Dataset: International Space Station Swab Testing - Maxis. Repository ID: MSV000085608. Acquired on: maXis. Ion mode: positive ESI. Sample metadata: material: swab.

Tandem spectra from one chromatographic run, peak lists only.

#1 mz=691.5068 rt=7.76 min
m/z 171.105 <1> 184.078 <6> 187.107 <1> 227.128 <1> 337.113 <2> 365.141 <5> 366.146 <1> 381.210 <1> 449.256 <1> 512.408 <1> 630.261 <1> 631.424 <3> 632.420 <1> 688.452 <2> 689.347 <1> 689.442 <4> 689.490 <4> 691.507 <100>.

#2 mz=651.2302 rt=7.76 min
m/z 337.110 <100> 338.113 <17> 647.478 <3> 648.480 <14> 649.440 <6> 649.481 <5>.

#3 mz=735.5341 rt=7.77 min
m/z 133.087 <2> 137.060 <1> 196.111 <1> 242.200 <1> 326.197 <1> 337.104 <2> 338.115 <2> 365.141 <1> 421.232 <1> 421.301 <1> 441.141 <1> 497.286 <2> 615.433 <2> 616.439 <2> 732.424 <1> 732.502 <4> 733.408 <1> 733.465 <4> 733.503 <3> 733.974 <1> 735.533 <100>.

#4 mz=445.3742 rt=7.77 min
m/z 107.088 <3> 121.104 <3> 133.103 <4> 159.119 <4> 443.342 <100>.

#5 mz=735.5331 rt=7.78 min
m/z 257.165 <1> 337.109 <3> 421.291 <1> 495.286 <1> 561.379 <1> 699.405 <1> 732.508 <6> 733.490 <5> 733.961 <1> 735.533 <100>.

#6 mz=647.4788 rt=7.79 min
m/z 337.110 <83> 338.116 <5> 647.479 <100>.

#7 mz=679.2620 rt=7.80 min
m/z 337.110 <57> 338.112 <11> 365.141 <100> 366.147 <23> 367.149 <5> 676.449 <3> 677.488 <31>.

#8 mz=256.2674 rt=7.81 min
m/z 74.062 <2> 83.087 <2> 88.079 <10> 97.102 <2> 102.093 <12> 109.102 <1> 111.082 <1> 111.120 <1> 116.109 <3> 130.126 <3> 144.141 <1> 149.136 <1> 158.155 <1> 186.189 <1> 200.205 <2> 238.256 <1> 256.267 <100>.

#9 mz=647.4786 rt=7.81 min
m/z 337.109 <67> 338.114 <5> 645.406 <3> 645.458 <2> 647.479 <100>.

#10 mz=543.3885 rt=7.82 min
m/z 89.064 <28> 93.072 <13> 97.103 <13> 99.081 <14> 109.100 <17> 117.095 <54> 118.094 <13> 123.122 <13> 175.137 <27> 227.135 <18> 233.178 <30> 331.188 <13> 331.218 <25> 337.109 <83> 371.240 <19> 387.247 <17> 389.250 <19> 429.287 <20> 433.276 <15> 447.300 <59> 487.334 <28> 501.358 <28> 505.350 <25> 509.335 <43> 525.381 <16> 541.312 <14> 541.376 <100> 543.385 <40>.

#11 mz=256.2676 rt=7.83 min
m/z 69.073 <1> 74.064 <1> 84.084 <1> 85.102 <1> 86.098 <1> 88.078 <10> 93.069 <1> 97.065 <1> 100.079 <2> 102.093 <13> 109.101 <1> 116.110 <4> 117.112 <1> 125.099 <1> 135.117 <1> 144.129 <1> 158.159 <3> 172.171 <1> 186.186 <3> 214.220 <2> 256.267 <100>.

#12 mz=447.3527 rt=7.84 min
m/z 83.053 <16> 95.087 <18> 97.067 <26> 105.072 <16> 107.088 <19> 109.101 <17> 121.104 <23> 123.119 <18> 125.062 <24> 133.103 <25> 135.119 <26> 143.072 <100> 145.103 <21> 147.121 <28> 149.134 <18> 159.121 <37> 161.134 <30> 163.150 <22> 187.150 <28> 207.140 <20> 225.081 <20> 261.186 <21> 341.327 <25> 395.209 <20> 401.350 <19> 419.359 <16> 429.341 <25> 444.352 <41>.

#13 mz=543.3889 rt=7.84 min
m/z 81.033 <20> 117.093 <100> 118.094 <17> 175.137 <72> 193.053 <16> 211.063 <18> 233.181 <18> 255.162 <34> 267.129 <38> 313.202 <19> 329.204 <26> 331.215 <46> 337.111 <45> 371.241 <17> 389.259 <43> 429.294 <15> 447.297 <40> 448.304 <23> 449.305 <27> 479.318 <20> 487.340 <29> 503.331 <17> 505.331 <20> 509.327 <63> 510.331 <20> 540.361 <21> 540.866 <21> 541.380 <52>.

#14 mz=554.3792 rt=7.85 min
m/z 81.034 <1> 89.060 <1> 117.092 <1> 133.088 <1> 177.114 <1> 327.209 <1> 517.294 <1> 537.448 <1> 551.366 <3> 551.640 <1> 551.871 <1> 552.365 <1> 554.379 <100>.

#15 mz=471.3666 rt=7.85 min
m/z 95.089 <3> 105.070 <2> 121.104 <2> 123.119 <3> 133.105 <3> 135.117 <2> 143.073 <3> 149.135 <1> 161.136 <2> 165.093 <2> 175.151 <1> 191.179 <2> 203.185 <2> 275.276 <2> 293.284 <2> 311.300 <2> 367.302 <2> 368.357 <4> 369.361 <2> 383.339 <5> 407.333 <2> 425.349 <5> 435.333 <2> 453.342 <15> 454.346 <4> 455.356 <2> 469.314 <2> 471.373 <100>.

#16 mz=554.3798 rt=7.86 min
m/z 117.093 <1> 133.087 <1> 175.136 <1> 252.153 <1> 331.214 <1> 337.111 <1> 447.296 <1> 505.336 <1> 551.370 <2> 551.878 <1> 552.373 <1> 554.379 <100>.

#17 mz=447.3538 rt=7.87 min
m/z 81.072 <21> 95.088 <26> 97.103 <25> 105.073 <27> 109.103 <21> 121.102 <17> 125.064 <29> 131.090 <16> 133.104 <40> 135.119 <39> 136.062 <28> 137.133 <20> 143.073 <100> 145.102 <17> 147.119 <21> 149.135 <22> 159.119 <29> 175.150 <28> 207.140 <19> 213.169 <17> 225.078 <37> 229.166 <18> 401.343 <26> 411.332 <17> 426.310 <20> 428.343 <23> 429.344 <19> 444.358 <65>.

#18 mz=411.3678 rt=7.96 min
m/z 81.071 <13> 95.087 <8> 105.071 <5> 107.090 <5> 109.102 <7> 131.084 <5> 135.120 <6> 159.120 <8> 163.150 <5> 175.118 <5> 177.167 <8> 211.151 <7> 275.284 <5> 393.357 <6> 411.368 <100>.

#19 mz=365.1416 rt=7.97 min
m/z 98.981 <5> 105.035 <10> 123.121 <4> 216.980 <5> 243.102 <10> 365.141 <100>.

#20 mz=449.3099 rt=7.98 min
m/z 81.073 <3> 93.072 <4> 95.086 <3> 109.102 <2> 119.089 <3> 123.084 <2> 123.120 <2> 133.100 <2> 135.119 <6> 143.072 <3> 145.107 <2> 147.119 <3> 149.134 <3> 159.122 <2> 161.134 <2> 163.112 <4> 173.135 <3> 177.093 <4> 191.109 <3> 215.181 <2> 233.155 <3> 362.261 <4> 393.352 <2> 413.347 <2> 414.352 <3> 431.351 <3> 447.312 <3> 449.309 <100>.

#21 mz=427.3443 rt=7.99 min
m/z 85.066 <3> 97.104 <6> 109.100 <3> 119.090 <5> 121.102 <3> 135.122 <3> 137.135 <4> 147.119 <4> 159.117 <5> 163.148 <4> 173.098 <6> 173.135 <4> 175.148 <3> 187.116 <4> 189.129 <3> 201.129 <3> 203.183 <3> 225.074 <3> 259.211 <4> 273.223 <3> 311.236 <3> 325.255 <3> 339.270 <6> 340.279 <17> 381.318 <20> 382.326 <3> 427.342 <100>.

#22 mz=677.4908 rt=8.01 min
m/z 337.109 <54> 338.114 <8> 365.141 <100> 366.144 <24> 675.424 <3> 675.468 <4> 677.491 <86>.

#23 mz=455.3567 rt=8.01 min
m/z 95.087 <4> 97.102 <2> 105.073 <2> 107.089 <4> 109.102 <3> 123.118 <3> 133.104 <5> 135.119 <4> 147.118 <2> 149.132 <2> 161.134 <3> 173.136 <2> 175.151 <3> 187.152 <2> 189.167 <4> 191.182 <3> 203.184 <2> 215.148 <3> 217.161 <2> 219.176 <2> 229.164 <2> 419.341 <4> 421.350 <15> 422.357 <2> 437.345 <14> 438.347 <5> 439.362 <5> 455.359 <100>.

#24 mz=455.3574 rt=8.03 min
m/z 95.089 <4> 97.068 <2> 107.089 <3> 109.104 <3> 121.101 <3> 133.104 <5> 135.120 <5> 149.136 <6> 159.119 <3> 165.129 <3> 173.137 <3> 175.153 <7> 185.137 <3> 187.151 <3> 193.162 <7> 211.151 <3> 215.146 <5> 225.169 <2> 229.163 <3> 283.207 <2> 403.343 <5> 419.332 <3> 421.352 <36> 422.360 <6> 437.347 <12> 438.351 <3> 439.363 <10> 455.357 <100>.

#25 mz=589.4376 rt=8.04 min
m/z 317.176 <2> 395.214 <3> 411.369 <70> 412.371 <14> 429.376 <3> 589.438 <100>.

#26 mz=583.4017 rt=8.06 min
m/z 117.095 <1> 131.070 <1> 133.089 <1> 149.134 <1> 175.135 <1> 267.164 <1> 313.198 <1> 337.111 <1> 395.209 <1> 545.329 <1> 558.027 <2> 580.339 <1> 580.391 <1> 581.344 <1> 581.384 <1> 581.555 <1> 583.401 <100>.

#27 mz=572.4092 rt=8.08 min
m/z 81.034 <12> 99.084 <12> 117.093 <100> 139.076 <11> 175.136 <50> 233.175 <23> 255.163 <18> 261.113 <29> 313.205 <41> 314.207 <18> 331.210 <30> 337.113 <27> 365.138 <16> 371.242 <17> 383.306 <13> 389.257 <60> 390.257 <19> 429.291 <22> 445.278 <12> 447.298 <33> 487.333 <11> 505.342 <43> 545.373 <12> 563.393 <19> 569.403 <36> 569.887 <13> 570.347 <14> 570.412 <30>.

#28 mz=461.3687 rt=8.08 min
m/z 95.088 <21> 107.087 <10> 133.103 <15> 135.119 <12> 137.134 <11> 145.104 <16> 147.119 <10> 159.119 <12> 165.129 <12> 171.120 <14> 175.153 <10> 193.126 <14> 215.144 <9> 285.192 <10> 301.294 <12> 325.294 <12> 343.305 <12> 401.348 <13> 403.319 <12> 412.339 <12> 425.347 <29> 426.353 <11> 440.332 <37> 441.333 <11> 443.359 <75> 444.361 <25> 458.361 <100> 459.357 <30>.

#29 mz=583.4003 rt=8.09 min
m/z 117.093 <2> 175.137 <1> 267.161 <1> 389.262 <1> 390.255 <1> 429.291 <1> 447.295 <1> 503.314 <1> 505.340 <1> 523.342 <1> 545.324 <1> 546.323 <1> 558.024 <1> 580.393 <1> 581.312 <1> 581.369 <1> 581.419 <1> 583.400 <100>.

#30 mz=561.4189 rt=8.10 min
m/z 75.045 <7> 87.045 <45> 97.067 <10> 99.082 <37> 108.089 <12> 115.080 <9> 117.093 <73> 121.103 <7> 137.105 <7> 157.124 <20> 175.135 <37> 233.179 <12> 234.183 <9> 251.135 <7> 313.281 <7> 337.108 <11> 349.262 <6> 421.258 <6> 463.321 <19> 464.328 <9> 493.322 <7> 501.318 <8> 501.356 <20> 502.362 <15> 523.345 <100> 524.346 <37> 559.381 <27> 559.425 <49>.

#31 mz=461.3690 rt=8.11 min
m/z 95.088 <21> 109.105 <14> 119.088 <15> 121.105 <20> 123.118 <14> 131.089 <25> 133.104 <28> 135.119 <23> 143.087 <19> 145.106 <14> 147.119 <15> 159.120 <12> 161.099 <24> 161.136 <14> 173.136 <18> 185.133 <14> 189.091 <15> 207.105 <14> 301.293 <16> 370.327 <14> 401.354 <12> 412.337 <16> 425.348 <29> 440.329 <39> 443.358 <79> 444.363 <20> 458.356 <100> 459.358 <33>.

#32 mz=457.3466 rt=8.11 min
m/z 109.102 <14> 119.088 <8> 121.105 <10> 123.119 <9> 133.104 <13> 135.083 <10> 135.119 <14> 137.135 <11> 159.121 <8> 161.134 <18> 165.130 <36> 173.134 <12> 193.126 <41> 205.128 <9> 215.145 <8> 299.240 <10> 367.307 <11> 369.320 <33> 370.322 <15> 383.334 <9> 393.317 <11> 411.330 <33> 421.349 <11> 439.327 <100> 440.329 <28> 441.335 <11> 443.359 <13> 455.355 <23>.

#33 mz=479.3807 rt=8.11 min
m/z 95.089 <5> 111.118 <6> 133.103 <11> 135.118 <5> 145.103 <5> 147.121 <5> 149.134 <6> 161.100 <5> 161.135 <6> 171.082 <5> 173.135 <5> 189.094 <11> 199.152 <6> 201.166 <5> 247.135 <7> 285.189 <8> 301.291 <11> 325.293 <6> 343.305 <9> 383.336 <9> 401.347 <11> 402.349 <7> 407.337 <6> 425.346 <24> 426.350 <10> 443.359 <100> 444.362 <40> 445.363 <8>.

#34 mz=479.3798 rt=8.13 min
m/z 95.087 <6> 107.052 <6> 107.088 <7> 121.103 <6> 123.118 <6> 135.120 <8> 145.104 <6> 147.119 <7> 157.103 <8> 161.135 <6> 171.082 <8> 173.135 <8> 189.094 <16> 243.139 <6> 247.136 <7> 285.186 <8> 301.294 <13> 325.297 <6> 343.304 <8> 383.335 <10> 384.340 <6> 397.351 <9> 401.346 <13> 425.346 <23> 426.352 <13> 443.358 <100> 444.360 <38> 445.365 <6>.

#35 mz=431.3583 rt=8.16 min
m/z 81.072 <39> 93.072 <23> 95.088 <48> 97.102 <18> 107.086 <29> 109.102 <31> 111.120 <18> 119.087 <16> 121.103 <47> 133.104 <25> 135.120 <100> 145.103 <20> 147.119 <21> 149.135 <56> 161.136 <19> 163.151 <59> 173.136 <32> 175.149 <19> 177.166 <39> 179.108 <21> 185.135 <18> 199.150 <14> 213.170 <15> 227.185 <14> 275.276 <60> 276.281 <19> 367.343 <34> 385.350 <32>.

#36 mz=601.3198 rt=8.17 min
m/z 177.031 <2> 179.070 <14> 197.082 <2> 213.032 <2> 259.036 <14> 287.106 <2> 315.100 <46> 316.106 <6> 365.138 <2> 369.113 <2> 427.193 <2> 443.187 <5> 445.197 <2> 471.181 <9> 472.187 <2> 499.250 <15> 500.252 <4> 501.268 <6> 502.259 <1> 527.244 <14> 528.251 <5> 545.258 <13> 546.262 <3> 599.420 <2> 601.319 <100>.

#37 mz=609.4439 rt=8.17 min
m/z 107.088 <6> 135.116 <6> 145.104 <8> 157.104 <14> 159.120 <15> 173.136 <11> 175.114 <11> 177.130 <8> 185.135 <6> 189.132 <6> 201.165 <7> 211.153 <6> 213.167 <6> 215.129 <13> 235.244 <6> 253.196 <8> 257.192 <6> 317.286 <6> 381.357 <8> 383.373 <17> 393.356 <100> 394.360 <38> 411.368 <77> 412.371 <34> 429.380 <22> 471.349 <6> 493.332 <6> 607.420 <11>.

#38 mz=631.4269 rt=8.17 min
m/z 140.079 <2> 161.132 <1> 171.106 <2> 215.135 <1> 251.021 <2> 297.034 <2> 333.170 <2> 337.110 <3> 409.355 <2> 457.334 <1> 471.349 <2> 473.361 <2> 493.336 <2> 628.438 <2> 629.408 <5> 629.464 <11> 631.427 <100>.

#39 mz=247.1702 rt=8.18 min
m/z 83.063 <5> 100.976 <8> 107.064 <11> 124.088 <100> 125.090 <7> 148.091 <24> 149.091 <5> 165.116 <10>.

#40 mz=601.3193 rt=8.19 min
m/z 159.021 <2> 177.032 <3> 179.070 <15> 180.074 <2> 213.031 <1> 215.048 <2> 241.026 <2> 259.038 <19> 260.043 <2> 315.101 <48> 316.104 <6> 369.113 <2> 371.128 <2> 425.175 <2> 427.191 <2> 443.187 <5> 445.203 <2> 471.182 <9> 472.184 <3> 489.193 <1> 499.250 <15> 500.253 <4> 501.265 <5> 527.245 <18> 528.250 <5> 545.257 <16> 546.259 <4> 601.319 <100>.

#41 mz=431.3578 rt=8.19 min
m/z 81.072 <35> 85.104 <12> 93.071 <28> 95.088 <25> 107.087 <38> 109.103 <29> 119.088 <17> 121.103 <40> 123.119 <13> 133.104 <33> 135.119 <100> 136.121 <15> 145.101 <15> 147.119 <15> 149.134 <43> 159.120 <29> 161.135 <16> 163.149 <49> 173.133 <16> 177.165 <36> 199.152 <12> 201.166 <12> 227.181 <15> 273.263 <11> 275.276 <76> 276.279 <12> 367.340 <28> 385.356 <23>.

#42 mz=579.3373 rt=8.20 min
m/z 152.998 <6> 162.982 <9> 180.992 <53> 199.003 <6> 216.993 <12> 219.008 <9> 235.003 <34> 237.055 <9> 244.988 <21> 262.999 <100> 264.002 <9> 291.066 <4> 319.062 <14> 375.125 <5> 393.136 <5> 449.201 <6>.

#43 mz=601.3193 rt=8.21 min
m/z 159.021 <3> 177.031 <3> 179.071 <17> 180.074 <2> 213.032 <3> 215.047 <2> 241.027 <2> 259.037 <21> 260.041 <2> 315.101 <49> 316.104 <7> 369.112 <2> 371.127 <2> 397.107 <2> 425.176 <2> 427.191 <3> 443.187 <6> 445.202 <2> 471.182 <11> 472.183 <3> 499.250 <16> 500.253 <4> 501.264 <5> 527.245 <19> 528.248 <5> 545.256 <17> 546.260 <5> 601.319 <100>.

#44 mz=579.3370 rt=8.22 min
m/z 152.997 <6> 162.982 <10> 180.992 <57> 181.996 <3> 191.013 <3> 199.003 <6> 216.992 <12> 219.009 <8> 235.003 <34> 237.055 <9> 244.988 <21> 262.998 <100> 264.002 <10> 275.072 <3> 281.008 <3> 291.067 <4> 293.118 <3> 319.062 <14> 375.125 <5> 393.136 <5> 449.200 <5>.

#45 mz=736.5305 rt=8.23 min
m/z 137.062 <5> 142.089 <3> 154.088 <18> 172.099 <16> 190.109 <10> 208.122 <4> 384.390 <4> 520.440 <4> 538.455 <20> 539.454 <8> 556.464 <100> 557.469 <27> 558.471 <7> 574.476 <13> 575.479 <6> 733.483 <4>.

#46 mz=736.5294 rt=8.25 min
m/z 137.062 <6> 142.088 <3> 154.089 <23> 155.074 <6> 172.099 <17> 190.110 <9> 337.111 <4> 520.442 <4> 538.455 <23> 539.458 <6> 556.465 <100> 557.468 <28> 558.469 <6> 574.473 <15> 575.477 <6> 601.320 <4> 733.485 <9> 734.489 <5>.

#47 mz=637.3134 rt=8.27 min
m/z 147.119 <9> 239.053 <4> 337.029 <38> 338.030 <4> 393.092 <40> 394.095 <7> 469.123 <10> 525.185 <41> 526.189 <11> 581.250 <100> 582.255 <35> 583.259 <6> 637.312 <29>.

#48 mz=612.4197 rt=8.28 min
m/z 117.093 <2> 123.121 <1> 175.136 <1> 317.177 <1> 337.109 <1> 393.350 <1> 411.373 <1> 447.303 <1> 609.369 <1> 609.402 <1> 609.905 <1> 610.408 <1> 612.421 <100>.

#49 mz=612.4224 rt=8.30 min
m/z 117.094 <1> 175.134 <1> 233.177 <1> 283.264 <1> 284.266 <1> 317.179 <1> 337.109 <1> 393.350 <1> 429.287 <1> 447.294 <1> 609.358 <1> 609.407 <1> 609.918 <1> 612.420 <100>.

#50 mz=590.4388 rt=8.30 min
m/z 87.045 <37> 99.082 <22> 108.088 <27> 115.076 <23> 117.094 <100> 143.037 <21> 157.127 <20> 171.031 <22> 175.136 <52> 233.096 <17> 233.177 <20> 245.105 <13> 291.216 <10> 295.157 <9> 317.173 <10> 323.153 <27> 337.107 <10> 365.139 <10> 379.216 <46> 380.215 <13> 397.224 <66> 398.226 <9> 411.363 <27> 421.299 <10> 533.254 <25> 587.407 <39> 588.419 <27> 590.434 <13>.

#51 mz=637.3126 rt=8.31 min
m/z 131.069 <7> 141.072 <5> 145.104 <5> 189.117 <5> 239.053 <6> 262.998 <6> 335.178 <5> 337.030 <30> 337.110 <13> 338.035 <6> 393.092 <30> 394.094 <10> 401.306 <6> 469.129 <7> 471.348 <8> 525.187 <42> 526.190 <17> 581.249 <100> 582.259 <33> 583.271 <10> 612.915 <5> 634.440 <14> 635.388 <18> 635.437 <10> 637.315 <42>.
